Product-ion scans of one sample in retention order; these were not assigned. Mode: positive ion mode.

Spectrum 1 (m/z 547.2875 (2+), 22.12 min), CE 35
10–40 %	337.0163	404.9405	528.9762	533.6084	534.5598
> 40 %	355.0040	435.2478	498.0382	535.4398	745.3168

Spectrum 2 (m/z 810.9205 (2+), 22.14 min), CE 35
≤ 10 %	737.4395	793.5637	1165.5059
10–40 %	666.0380	679.7808	680.4735	722.7410	788.0906	1164.4614
> 40 %	736.5437

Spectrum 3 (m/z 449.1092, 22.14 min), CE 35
≤ 10 %	144.9905	191.9982	250.1528	309.2629	329.0184	413.1337	432.4251
10–40 %	407.2525	431.0717
> 40 %	287.1198

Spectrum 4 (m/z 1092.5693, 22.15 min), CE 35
≤ 10 %	414.3167	1074.5505
> 40 %	1032.4067

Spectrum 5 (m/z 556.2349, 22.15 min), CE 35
≤ 10 %	162.0102	281.2007	324.1984	334.1218	392.1635	409.2355	481.3013	538.1187
10–40 %	179.0698
> 40 %	427.1216

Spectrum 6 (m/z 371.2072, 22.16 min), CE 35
10–40 %	122.1394	209.0460	232.1299	275.2000	280.8008	282.0823	339.1182	343.2071	361.9939
> 40 %	353.1210

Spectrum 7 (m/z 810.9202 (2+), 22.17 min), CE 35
≤ 10 %	737.4874	1065.4001
10–40 %	666.0598	679.8369	680.4557	722.5910	788.0361	1164.4922	1165.5199
> 40 %	736.5214

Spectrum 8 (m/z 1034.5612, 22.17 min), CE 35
≤ 10 %	398.3474	416.3579	578.3822	872.4913	902.4833	1017.5818
> 40 %	1016.4993

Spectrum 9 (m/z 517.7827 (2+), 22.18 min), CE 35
10–40 %	282.1434	311.1018	325.1113	354.1974	356.2336	436.2955	501.5175
> 40 %	355.1763	499.1960	500.3423

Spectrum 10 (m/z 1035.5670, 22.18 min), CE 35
≤ 10 %	399.4757	416.4297	417.4360	579.5002	873.4490	903.5912
> 40 %	1017.4366

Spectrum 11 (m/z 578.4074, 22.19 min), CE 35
≤ 10 %	561.4797
10–40 %	255.2088
> 40 %	560.4413

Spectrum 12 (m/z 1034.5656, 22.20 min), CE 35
≤ 10 %	398.3972	416.5038	578.4006	872.5219	902.5155	1017.4907
> 40 %	1016.4714

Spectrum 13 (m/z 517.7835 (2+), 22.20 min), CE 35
10–40 %	281.0507	337.0587	356.1104	420.9690	456.4726	499.9955
> 40 %	324.5850	325.3859	355.1072	499.0767

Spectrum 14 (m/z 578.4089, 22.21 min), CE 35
≤ 10 %	561.4045
10–40 %	255.2590
> 40 %	560.3965

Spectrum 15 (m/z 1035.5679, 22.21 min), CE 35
≤ 10 %	399.4669	416.3134	417.4421	578.4911	579.5615	903.6321
> 40 %	1017.4939

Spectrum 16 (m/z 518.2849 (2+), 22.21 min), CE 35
10–40 %	152.1944	501.2593	1034.5576
> 40 %	382.2802	421.8123	429.8132	476.7048	486.4766	500.2099	695.1881

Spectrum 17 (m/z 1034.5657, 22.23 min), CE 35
≤ 10 %	398.3680	416.5009	578.4642	902.4919	1017.4452
> 40 %	1016.5220

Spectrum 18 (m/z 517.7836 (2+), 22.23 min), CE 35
10–40 %	321.1765	323.6931	325.3594	356.3412	369.3096	436.8860	459.3909
> 40 %	163.2910	355.3175	499.3445

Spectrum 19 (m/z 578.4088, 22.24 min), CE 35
≤ 10 %	561.4669
10–40 %	255.2740
> 40 %	560.4529

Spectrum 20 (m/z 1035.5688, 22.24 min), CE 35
≤ 10 %	398.4330	399.4341	416.4119	417.3882	579.5876	903.5464
> 40 %	1017.4985

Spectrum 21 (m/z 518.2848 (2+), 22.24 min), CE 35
10–40 %	282.3219	326.1912	376.2937	386.2964	473.3991	491.2458	501.2018	802.6895
> 40 %	358.4932	537.3835

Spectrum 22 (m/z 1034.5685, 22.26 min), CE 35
≤ 10 %	398.4792	416.3978	578.5385	902.4600	1017.5198
> 40 %	1016.4846

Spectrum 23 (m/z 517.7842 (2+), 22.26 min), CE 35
10–40 %	325.0647	425.0831	431.1703	463.3236	490.2809	500.2186	550.0347	617.9608
> 40 %	355.0072	499.1387

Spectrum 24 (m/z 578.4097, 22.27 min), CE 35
≤ 10 %	561.4202
10–40 %	255.2450
> 40 %	560.4485

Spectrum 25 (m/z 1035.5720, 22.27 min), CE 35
≤ 10 %	398.4763	399.4716	416.4319	417.4160	579.4487	903.5349
> 40 %	1017.4916

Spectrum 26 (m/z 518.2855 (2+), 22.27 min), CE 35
10–40 %	325.1721	537.8058
> 40 %	309.9947	316.9970	337.2134	346.1396	358.4968	382.1514	401.7415	694.4523

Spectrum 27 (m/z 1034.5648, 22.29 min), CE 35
≤ 10 %	398.3370	416.4962	578.5303	872.4817	902.5784	1017.5039
> 40 %	1016.4808

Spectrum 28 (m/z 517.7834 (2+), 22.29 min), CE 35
10–40 %	316.9815	319.1957	337.0976	412.2950	421.1658	498.6741	508.1992	694.7404
> 40 %	355.1889	499.2790

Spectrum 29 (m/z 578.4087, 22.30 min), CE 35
≤ 10 %	561.4161
10–40 %	255.2769
> 40 %	560.4295

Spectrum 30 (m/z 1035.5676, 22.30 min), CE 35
≤ 10 %	398.4753	399.3685	416.3681	417.4208	579.3761	873.4683	903.5447	1018.5190
> 40 %	1017.4779

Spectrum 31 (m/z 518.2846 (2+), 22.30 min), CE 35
10–40 %	363.1312	404.1332	412.4177	436.9534	456.0416	458.5104	695.4500
> 40 %	500.1107	501.1592	537.1616

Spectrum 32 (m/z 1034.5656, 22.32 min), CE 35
≤ 10 %	398.3174	416.3733	560.4525	578.4491	872.4449	902.5657	1017.5996
> 40 %	1016.4780

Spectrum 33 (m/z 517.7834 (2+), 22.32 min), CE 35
≤ 10 %	251.0784	282.1231	311.1815	325.1002	354.5836	461.7565	471.1986	694.8543	870.8044
> 40 %	499.0363

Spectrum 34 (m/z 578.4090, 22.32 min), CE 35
≤ 10 %	561.5529
10–40 %	255.1930
> 40 %	560.4523

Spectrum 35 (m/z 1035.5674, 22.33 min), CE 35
≤ 10 %	416.4352	417.4073	578.5363	579.5598	903.4824	1018.3412
> 40 %	1017.5071

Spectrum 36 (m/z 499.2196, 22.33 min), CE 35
≤ 10 %	145.1070	337.1495
> 40 %	163.0215	319.1024

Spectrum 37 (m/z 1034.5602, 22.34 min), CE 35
≤ 10 %	398.3898	416.4080	560.4808	578.4840	872.5164	902.5570	1017.5659
> 40 %	1016.4487

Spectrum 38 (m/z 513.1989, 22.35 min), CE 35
≤ 10 %	264.8690	351.1692	449.7621	452.5300	481.2033	505.1373
10–40 %	229.1225	247.1320	476.8942
> 40 %	494.9908

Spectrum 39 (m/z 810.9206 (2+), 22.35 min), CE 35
10–40 %	666.0435	722.5841	788.0062	1065.4719	1164.4617	1165.5251	1221.4348
> 40 %	680.0497	736.3178	736.9476

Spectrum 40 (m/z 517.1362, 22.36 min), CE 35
≤ 10 %	163.0974	281.2319	282.1541	336.8337	354.1559	435.9034	470.1633	498.0406
> 40 %	499.0800

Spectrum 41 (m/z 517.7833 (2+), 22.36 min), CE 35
≤ 10 %	281.1729	355.0381
> 40 %	499.0637

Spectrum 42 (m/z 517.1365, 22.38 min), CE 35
≤ 10 %	281.2084	282.1322	316.8908	318.0580	337.0189	355.3467	463.2548	470.2164	471.1287
> 40 %	498.9713

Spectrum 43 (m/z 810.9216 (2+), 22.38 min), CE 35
≤ 10 %	1165.5469	1221.4854
10–40 %	666.0322	722.5724	737.3806	788.1136	793.1853	1164.5588
> 40 %	680.0577	736.5388

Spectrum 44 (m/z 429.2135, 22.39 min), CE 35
10–40 %	255.0775	271.2993	322.3702	394.0406
> 40 %	249.0038	267.2715	342.8721	393.0729	396.1176	411.3563

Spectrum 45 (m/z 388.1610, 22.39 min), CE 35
≤ 10 %	189.0360	248.2551	266.1352	317.1794
10–40 %	127.0503	213.0576	249.0836	352.9241
> 40 %	231.0249	335.0638

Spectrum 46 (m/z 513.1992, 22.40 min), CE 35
10–40 %	247.1030	321.1241	327.7405	422.9719	458.6921	467.1751	495.5823	504.6788
> 40 %	477.0399	494.8095

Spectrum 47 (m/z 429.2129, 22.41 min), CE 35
≤ 10 %	318.3538	383.2067	410.4800
10–40 %	298.9667	326.1034	343.0770	357.1603	385.3623	412.0887
> 40 %	411.1394

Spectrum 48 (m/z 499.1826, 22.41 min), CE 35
≤ 10 %	144.9633	281.1854	337.2324	481.0510
> 40 %	163.0466	319.0851

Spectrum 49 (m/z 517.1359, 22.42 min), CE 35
≤ 10 %	324.0581	354.2405	355.2753	471.3021	500.0087
10–40 %	281.1609	282.1823	317.8186	470.2316
> 40 %	499.0097

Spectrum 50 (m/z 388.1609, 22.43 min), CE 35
≤ 10 %	352.3653
10–40 %	127.0487	189.1295	213.0966	248.2602	249.0769	317.1655	352.9993
> 40 %	230.9767	334.9557

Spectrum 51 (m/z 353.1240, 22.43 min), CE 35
10–40 %	158.9082	178.8474	195.1568	209.1304	217.0483	308.0137	317.1428	325.0678	338.0569
> 40 %	335.1698

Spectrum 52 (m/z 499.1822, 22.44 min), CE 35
≤ 10 %	145.1746	233.2926	316.8932	370.1431	462.9124	463.7382
10–40 %	281.1168	480.7994
> 40 %	163.1072	319.0675

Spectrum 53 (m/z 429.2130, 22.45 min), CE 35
10–40 %	267.1119	319.2697	383.2886	386.0267	387.2137	390.3116	393.4493	394.2155	419.3416
> 40 %	411.0794

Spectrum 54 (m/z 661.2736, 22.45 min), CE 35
10–40 %	380.2346	431.2353	499.0765	569.9565	605.5007	612.3376	615.0268	633.1010	651.7155
> 40 %	643.2124

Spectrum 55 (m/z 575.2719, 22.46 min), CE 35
10–40 %	362.2758	368.2960	390.3135	484.0503	539.3764	552.5593	567.0320
> 40 %	413.4362	531.1441	556.9487

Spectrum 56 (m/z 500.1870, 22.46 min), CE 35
10–40 %	308.2763	370.2084	419.1789	443.6908
> 40 %	163.0819	164.0480	319.1578	320.1733	371.1889	482.2910

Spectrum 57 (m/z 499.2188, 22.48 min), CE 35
10–40 %	233.0662	281.1796	446.0037	462.9724	481.4848
> 40 %	163.1093	319.0875	370.1447	463.8501	480.8686

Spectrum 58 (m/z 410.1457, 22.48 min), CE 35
≤ 10 %	186.2140	374.1872
10–40 %	204.1401
> 40 %	392.1295

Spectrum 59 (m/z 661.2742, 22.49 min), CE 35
10–40 %	375.0436	423.2119	487.5004	499.1725	517.2997	580.2616	618.8370	629.2978	651.7484
> 40 %	643.1361

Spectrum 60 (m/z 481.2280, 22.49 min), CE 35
≤ 10 %	215.1270	289.2029	319.2160	337.1053	359.1388	464.4962
10–40 %	231.1450	233.0038	445.1199
> 40 %	463.1522

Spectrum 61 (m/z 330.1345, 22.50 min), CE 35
≤ 10 %	184.1330	205.1329	264.2844	284.1501	285.1274	286.2314	288.1382	294.3417
10–40 %	270.2657
> 40 %	312.1665

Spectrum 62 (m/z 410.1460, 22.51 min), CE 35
≤ 10 %	158.1000	186.1287	374.2234
10–40 %	204.1043
> 40 %	392.0977

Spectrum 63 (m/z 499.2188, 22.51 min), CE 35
≤ 10 %	463.0950
10–40 %	163.1486	232.9138	234.1020	281.0543	319.0793	445.9929	464.0436	480.9920
> 40 %	370.0691

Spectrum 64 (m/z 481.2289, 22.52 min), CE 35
≤ 10 %	232.8882	300.9880	341.0896	385.0459	419.2053	435.1138	439.9847
10–40 %	215.0177	445.1750
> 40 %	463.0354

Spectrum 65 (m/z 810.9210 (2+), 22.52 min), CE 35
10–40 %	666.0614	722.5803	788.0499	1065.3989	1164.4875	1165.5728
> 40 %	679.8127	680.4486	736.2764	737.0847

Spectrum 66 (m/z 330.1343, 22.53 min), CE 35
≤ 10 %	270.1599	285.9784
> 40 %	312.1960

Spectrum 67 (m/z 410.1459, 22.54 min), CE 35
≤ 10 %	186.1776	374.1181
10–40 %	204.1450
> 40 %	392.1335

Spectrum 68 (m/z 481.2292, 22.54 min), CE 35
≤ 10 %	213.2501	215.0006	312.8365	341.1227	437.1923	440.1642
10–40 %	435.2287	445.1640	464.7336
> 40 %	463.1045

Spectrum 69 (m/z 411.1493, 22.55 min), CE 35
≤ 10 %	186.0022	187.1600	204.1194	375.1798
10–40 %	205.1434
> 40 %	393.1239

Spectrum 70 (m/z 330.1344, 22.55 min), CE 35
≤ 10 %	184.2195	224.1271	252.0680	270.1681	286.1555
> 40 %	312.0736

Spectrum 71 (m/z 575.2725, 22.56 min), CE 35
≤ 10 %	327.3823
10–40 %	233.2892	250.8028	395.2527	410.3525	479.7452	506.8911	548.1581
> 40 %	412.9088	557.0688

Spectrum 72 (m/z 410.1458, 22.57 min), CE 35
≤ 10 %	186.0795	374.0975
10–40 %	204.1328
> 40 %	392.1343

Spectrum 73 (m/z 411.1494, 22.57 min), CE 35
≤ 10 %	186.2121	187.2257	204.1136	375.2245
10–40 %	205.1895
> 40 %	393.1153

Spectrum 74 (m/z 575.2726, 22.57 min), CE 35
10–40 %	187.2147	215.1861	395.0732	413.1848	468.9734	521.4881	531.3981	552.6505
> 40 %	233.0959	557.1170

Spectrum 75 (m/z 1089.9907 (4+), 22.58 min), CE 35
≤ 10 %	1045.4286	1405.1188
10–40 %	1049.7073	1053.8372	1056.7483	1061.0547	1371.0294	1376.7750	1408.9025
> 40 %	1414.5387

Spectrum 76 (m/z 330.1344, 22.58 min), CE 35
10–40 %	210.2189	224.0505	286.0778	312.9581	315.0794	320.7446
> 40 %	184.2072	252.0845	270.2216	312.0550

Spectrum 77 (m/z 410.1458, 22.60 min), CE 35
≤ 10 %	158.1160	186.1541	374.2261
10–40 %	204.2262
> 40 %	392.1565

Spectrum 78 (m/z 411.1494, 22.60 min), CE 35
≤ 10 %	186.1461	187.1258	204.1463	375.1099
10–40 %	205.1317
> 40 %	393.1537

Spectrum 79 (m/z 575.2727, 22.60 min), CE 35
10–40 %	251.0471	370.2131	393.0900	482.6504
> 40 %	187.1346	233.1396	394.9850	412.7139	556.5632	557.3566

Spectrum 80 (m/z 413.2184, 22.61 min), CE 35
≤ 10 %	187.2045	204.1042	205.1304	206.0898	207.1597	344.9830	377.0309	393.2496
> 40 %	395.1623

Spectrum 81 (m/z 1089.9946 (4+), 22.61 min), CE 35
≤ 10 %	1045.5917	1333.3812
10–40 %	1052.4570	1054.0583	1056.8235	1061.0562	1371.0524	1408.6959
> 40 %	1376.7552	1414.4619

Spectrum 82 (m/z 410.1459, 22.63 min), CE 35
≤ 10 %	186.2083	374.2184
10–40 %	204.1172
> 40 %	392.1207

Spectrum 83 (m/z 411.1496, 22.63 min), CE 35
≤ 10 %	187.0861	204.1637	375.0642
10–40 %	205.1569
> 40 %	393.1749

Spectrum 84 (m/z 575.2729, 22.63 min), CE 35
10–40 %	205.2438	444.0894	500.6746	539.2388	557.4387
> 40 %	233.1226	394.4294	395.0395	412.8546	556.8283

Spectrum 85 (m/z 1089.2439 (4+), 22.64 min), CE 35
10–40 %	1049.8711	1052.1755	1053.9319	1056.7325	1060.9619	1339.1700	1371.1073	1408.2098
> 40 %	1376.6765	1414.2067

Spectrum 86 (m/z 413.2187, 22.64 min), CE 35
≤ 10 %	187.2203	204.0816	205.0893	206.1660	207.1825	345.0311	377.1602	393.2121
> 40 %	395.1382

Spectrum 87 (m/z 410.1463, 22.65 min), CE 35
≤ 10 %	158.2045	186.1360	374.1794
10–40 %	204.1824
> 40 %	392.1317

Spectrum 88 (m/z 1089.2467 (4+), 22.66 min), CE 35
≤ 10 %	1047.9287	1376.0262	1408.9409
10–40 %	1052.2842	1056.5339	1060.9771	1370.3243	1376.6569	1408.3195
> 40 %	1414.2086

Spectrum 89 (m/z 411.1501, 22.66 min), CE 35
≤ 10 %	186.1140	187.1710	204.1293	375.1325
10–40 %	205.1805
> 40 %	393.1214

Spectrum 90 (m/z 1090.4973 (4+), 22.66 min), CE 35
≤ 10 %	1049.8296	1054.3879
10–40 %	1052.5355	1056.8776	1061.4855	1370.9833	1376.9027	1377.5754	1409.2372
> 40 %	1414.8849

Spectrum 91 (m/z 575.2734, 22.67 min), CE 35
10–40 %	399.4683	500.8324	546.3087	558.0540
> 40 %	313.2385	381.9230	413.3380	444.1108	531.3442	557.2049

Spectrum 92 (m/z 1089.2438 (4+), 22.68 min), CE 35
≤ 10 %	1049.3401
10–40 %	1051.9828	1053.9895	1056.5361	1061.1049	1364.9834	1370.6884	1408.0707
> 40 %	1376.3121	1414.2034

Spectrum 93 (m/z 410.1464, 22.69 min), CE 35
≤ 10 %	186.2045	374.2000
10–40 %	204.0821
> 40 %	392.1021

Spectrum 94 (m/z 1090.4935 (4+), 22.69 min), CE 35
≤ 10 %	1402.9440
10–40 %	1052.4866	1054.4423	1057.0627	1061.4567	1365.6836	1371.0555	1377.3041	1408.9406
> 40 %	1414.9423

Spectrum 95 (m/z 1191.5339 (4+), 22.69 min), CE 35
10–40 %	835.9979	961.1497	1094.9484	1115.6997	1159.2539	1163.4503	1627.8246	1674.5551
> 40 %	1173.6218	1506.5203

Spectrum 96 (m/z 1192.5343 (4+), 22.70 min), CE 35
10–40 %	528.6626	667.4608	721.1896	781.4786	1046.3589	1148.1931	1795.1364
> 40 %	941.2906	1090.9908	1737.1586

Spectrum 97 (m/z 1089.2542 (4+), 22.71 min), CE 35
10–40 %	1049.4025	1052.3905	1054.0405	1056.6228	1060.9219	1370.5551	1408.2701	1409.0167
> 40 %	1376.4454	1414.1785

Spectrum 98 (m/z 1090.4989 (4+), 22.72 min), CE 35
10–40 %	1045.6041	1052.6466	1057.0876	1371.1376	1403.4816	1409.0221	1409.9614
> 40 %	1061.4772	1377.1676	1414.9169

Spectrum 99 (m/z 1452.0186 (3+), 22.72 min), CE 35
10–40 %	1370.3418	1376.0543	1398.8071	1402.2283	1404.2472	1405.0387	1407.6327	1413.4633
> 40 %	1408.2395	1414.1971

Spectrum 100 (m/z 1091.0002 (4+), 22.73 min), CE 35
≤ 10 %	1360.1967
10–40 %	1045.8889	1050.3157	1052.8782	1057.3059	1061.6377	1371.5585	1409.4648
> 40 %	1377.6881	1415.3159

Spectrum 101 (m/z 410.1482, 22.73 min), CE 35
≤ 10 %	347.6821	373.9206
10–40 %	204.1300
> 40 %	392.2079

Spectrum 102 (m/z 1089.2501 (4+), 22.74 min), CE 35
10–40 %	1052.3862	1054.1572	1056.5835	1061.0312	1370.5472	1376.2639	1376.9388	1408.3214	1415.0707
> 40 %	1414.1926

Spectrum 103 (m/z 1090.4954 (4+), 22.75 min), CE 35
10–40 %	1052.8958	1054.2397	1057.0068	1061.0569	1061.7008	1365.3256	1376.9115	1408.8014	1415.3727
> 40 %	1414.5770

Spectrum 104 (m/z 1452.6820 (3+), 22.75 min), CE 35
10–40 %	1364.5729	1370.3799	1376.1532	1396.5977	1399.1194	1402.1611	1404.8949	1414.6494
> 40 %	1408.0730	1413.8857

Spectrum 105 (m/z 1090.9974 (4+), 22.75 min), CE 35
≤ 10 %	1050.3412	1052.7197	1377.9767
10–40 %	1054.4939	1057.1978	1061.5131	1371.4468	1377.2593	1409.2386
> 40 %	1415.2603

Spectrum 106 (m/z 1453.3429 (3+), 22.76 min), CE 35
10–40 %	1364.5294	1367.6405	1370.4419	1396.8274	1399.5557	1402.4642	1403.3173	1404.9629
> 40 %	1408.5833	1414.4667

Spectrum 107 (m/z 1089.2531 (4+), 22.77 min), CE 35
10–40 %	1052.3416	1053.9026	1056.6801	1060.8813	1370.9664	1376.1075	1376.7394	1408.3438	1413.6627
> 40 %	1414.2844

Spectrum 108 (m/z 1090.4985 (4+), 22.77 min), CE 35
10–40 %	1049.8710	1052.8009	1054.6154	1360.3970	1408.9316
> 40 %	1056.9092	1061.5046	1376.9863	1414.4388	1415.1439

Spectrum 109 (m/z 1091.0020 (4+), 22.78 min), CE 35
10–40 %	1052.9697	1054.7233	1057.2843	1061.7493	1371.2894	1377.2203	1377.9703	1409.1591	1416.1523
> 40 %	1415.0939

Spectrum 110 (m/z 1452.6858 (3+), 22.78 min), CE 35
10–40 %	1370.1924	1376.5787	1393.2915	1398.8654	1401.8909	1402.6099	1404.6479	1407.6195
> 40 %	1408.4695	1413.9939

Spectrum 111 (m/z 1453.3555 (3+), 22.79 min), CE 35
≤ 10 %	1397.1594
10–40 %	1365.0134	1371.2998	1376.5571	1399.3604	1402.7993	1405.0741	1409.0426
> 40 %	1408.4160	1414.4758

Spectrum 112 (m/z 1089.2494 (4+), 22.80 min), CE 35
10–40 %	1048.0167	1052.5249	1056.6094	1060.8680	1360.1761	1370.7679	1397.1708	1408.2377
> 40 %	1376.5189	1414.2283

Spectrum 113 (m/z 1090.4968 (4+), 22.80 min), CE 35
10–40 %	1050.0786	1052.6179	1054.4702	1056.9828	1061.4370	1370.9938
> 40 %	1377.0377	1409.2319	1414.4896	1415.0984

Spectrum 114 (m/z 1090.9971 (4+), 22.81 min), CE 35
10–40 %	1050.2087	1052.9196	1057.2891	1061.6643	1371.8516	1377.3162	1378.1074	1409.2367	1414.6427
> 40 %	1415.2756

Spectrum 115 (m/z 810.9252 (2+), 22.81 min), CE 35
10–40 %	666.0408	722.3430	788.0823	793.1616	1164.5144	1165.5305
> 40 %	679.8212	680.5765	736.2397	736.9999

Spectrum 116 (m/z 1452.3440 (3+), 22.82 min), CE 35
≤ 10 %	1342.2247	1369.7876
10–40 %	1364.6370	1376.1631	1398.6760	1402.0771	1404.5208	1407.6918
> 40 %	1408.3463	1413.9193

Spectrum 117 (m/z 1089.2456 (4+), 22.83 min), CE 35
10–40 %	1032.6226	1052.0374	1054.0654	1056.5879	1061.0688	1359.8160	1370.5734	1376.5470	1408.3535
> 40 %	1414.2628

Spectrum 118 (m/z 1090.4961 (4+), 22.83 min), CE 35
≤ 10 %	1371.0468
10–40 %	1052.7631	1054.5264	1056.6488	1057.3896	1061.4003	1408.9540	1415.6581
> 40 %	1377.2808	1414.7644

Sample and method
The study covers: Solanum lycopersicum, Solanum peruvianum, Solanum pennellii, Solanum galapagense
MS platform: LTQ-FT (Thermo Fisher Scientific)
Run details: organism: Solanum habrochaites; tissue: fruit; cultivar: LA1777
Title: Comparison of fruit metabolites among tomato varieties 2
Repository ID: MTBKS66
